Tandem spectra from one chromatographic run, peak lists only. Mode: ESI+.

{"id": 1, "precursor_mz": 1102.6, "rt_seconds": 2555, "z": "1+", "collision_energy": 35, "mz_values": [1084.7, 759.5, 1083.8, 987.6, 1085.7, 839.5, 526.1, 857.4, 728.6, 744.2, 657.3, 710.4, 639.4, 938.5, 544.4, 446.2, 1037.8, 825.2, 559.3, 956.4, 807.4, 1081.2], "intensity_values": [100, 57, 56, 53, 46, 41, 27, 27, 25, 22, 22, 20, 18, 17, 17, 17, 16, 14, 14, 13, 13, 12]}

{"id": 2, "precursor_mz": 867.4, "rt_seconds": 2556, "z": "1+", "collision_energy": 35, "mz_values": [849.5, 625.4, 848.6, 850.5, 831.2, 832.3, 820.9, 837.4, 848.0, 847.0, 823.6, 752.5, 607.3, 829.9, 753.2, 835.6, 838.4, 828.8, 839.4, 609.5, 804.9, 821.7], "intensity_values": [100, 83, 50, 23, 19, 17, 13, 12, 12, 11, 11, 10, 9, 9, 8, 8, 8, 8, 8, 8, 7, 7]}

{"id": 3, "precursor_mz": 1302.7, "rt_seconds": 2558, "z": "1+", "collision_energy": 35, "mz_values": [1284.8, 1283.9, 708.2, 759.5, 987.5, 839.4, 595.4, 926.5, 726.1, 744.2, 1039.3, 1266.0, 1285.7, 1138.5, 1271.9, 1057.6, 910.4, 857.5, 1241.8, 1280.3, 1102.7, 446.4], "intensity_values": [100, 74, 48, 38, 30, 23, 22, 20, 19, 19, 17, 17, 16, 15, 15, 14, 13, 13, 13, 13, 12, 12]}

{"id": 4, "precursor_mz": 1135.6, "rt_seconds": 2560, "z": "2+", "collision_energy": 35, "mz_values": [1001.2, 1653.8, 1050.8, 1654.8, 992.3, 1258.6, 1414.6, 1117.7, 1740.9, 827.6], "intensity_values": [100, 15, 14, 8, 6, 6, 6, 4, 4, 3]}

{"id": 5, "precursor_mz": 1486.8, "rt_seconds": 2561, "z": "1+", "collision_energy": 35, "mz_values": [1422.8, 1405.8, 1054.5, 1469.7, 1468.8, 1143.6, 1467.7], "intensity_values": [100, 8, 6, 5, 5, 4, 4]}

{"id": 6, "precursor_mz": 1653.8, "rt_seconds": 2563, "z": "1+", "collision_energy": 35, "mz_values": [1143.5, 1635.9, 867.5, 1634.9, 625.3, 1617.7, 1486.0, 1125.9, 1609.0, 1107.4, 1593.9, 1414.6, 1636.8, 1624.0, 1618.5, 1461.6, 787.6, 1332.6, 1485.4, 1497.7, 608.0, 754.6], "intensity_values": [100, 48, 20, 14, 14, 10, 9, 7, 6, 6, 5, 5, 5, 5, 5, 5, 4, 4, 4, 3, 3, 3]}

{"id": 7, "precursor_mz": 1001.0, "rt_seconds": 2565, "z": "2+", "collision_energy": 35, "mz_values": [982.5, 1258.6, 983.3, 1414.6, 1653.7, 827.4, 1143.7, 625.5, 862.2, 986.3, 979.3, 1045.6, 973.4, 867.6, 985.6, 980.1, 870.9, 837.1, 1357.7, 1485.6, 932.5, 754.4], "intensity_values": [100, 89, 79, 77, 65, 48, 47, 45, 42, 36, 34, 33, 32, 32, 29, 29, 28, 27, 24, 23, 22, 22]}

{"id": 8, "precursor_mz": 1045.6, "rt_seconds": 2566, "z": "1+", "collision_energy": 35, "mz_values": [1027.6, 1027.0, 1028.5, 1015.7, 1001.6, 758.6, 1009.2, 999.8, 1010.4, 1024.8, 931.1, 998.6, 741.4, 983.6, 1022.8, 1016.6, 845.5, 980.7, 1024.0, 1013.7, 997.6, 1025.8], "intensity_values": [100, 58, 44, 43, 32, 15, 14, 11, 11, 10, 10, 10, 10, 9, 9, 9, 9, 8, 7, 7, 7, 7]}

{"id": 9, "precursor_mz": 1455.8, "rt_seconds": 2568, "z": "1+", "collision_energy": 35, "mz_values": [1437.5, 1423.9, 1438.6, 1436.6, 1419.6, 1415.0, 1012.5, 669.3, 1142.9, 624.5, 1425.0, 695.4, 1409.9, 659.5, 1421.9, 1422.9, 1178.7, 753.2, 1068.6, 1107.7, 1409.0, 770.5], "intensity_values": [100, 56, 51, 47, 30, 25, 23, 19, 18, 17, 17, 16, 16, 16, 14, 14, 14, 13, 13, 13, 12, 12]}

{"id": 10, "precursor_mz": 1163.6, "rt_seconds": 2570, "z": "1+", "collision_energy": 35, "mz_values": [1145.6, 1144.7, 609.5, 930.3, 801.5, 555.4, 702.4, 999.5, 537.2, 866.4, 1127.5, 724.5, 1035.4, 684.4, 1116.6, 783.5, 1017.2, 912.4, 795.5, 1135.9, 1048.6, 979.4], "intensity_values": [100, 38, 28, 22, 17, 15, 14, 13, 13, 13, 12, 12, 12, 11, 10, 10, 10, 10, 9, 9, 9, 8]}

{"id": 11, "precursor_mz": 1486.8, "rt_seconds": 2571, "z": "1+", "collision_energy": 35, "mz_values": [1422.7, 1054.6, 1469.8, 1405.9, 1468.7, 1143.6], "intensity_values": [100, 7, 6, 6, 5, 4]}

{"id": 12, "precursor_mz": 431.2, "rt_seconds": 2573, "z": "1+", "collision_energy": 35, "mz_values": [413.1, 203.1, 412.4, 387.1, 315.9, 201.2, 414.0, 402.3, 430.8, 410.9, 345.2, 395.2, 403.2, 229.1, 343.2, 388.0, 344.2, 301.3, 336.9, 341.1, 317.0, 384.6], "intensity_values": [100, 49, 42, 13, 12, 11, 10, 9, 9, 9, 8, 8, 7, 6, 5, 5, 5, 5, 5, 4, 4, 4]}

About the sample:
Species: Homo sapiens
Mass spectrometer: Thermo LTQ XL
Study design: In-gel proteomic characterization of pooled exercise-induced sweat to deepen coverage of the sweat protein content. Pooled sweat was separated on two SDS-PAGE gels with different loading (peptide-based vs protein-based), and gel slices were analysed.
Preparation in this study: Sweat pooled, frozen, lyophilized; SDS-PAGE in 2 gels (175 ug peptides or 2 ug protein), slices excised, in-gel digested, reversed-phase nanoLC-MS/MS (Easy-Spray PepMap) on LTQ XL.
Sample: method: gel loaded with 175ug_Peptide; material: sweat; fraction: gel slice 2; treatment: exercise on treadmill
Project: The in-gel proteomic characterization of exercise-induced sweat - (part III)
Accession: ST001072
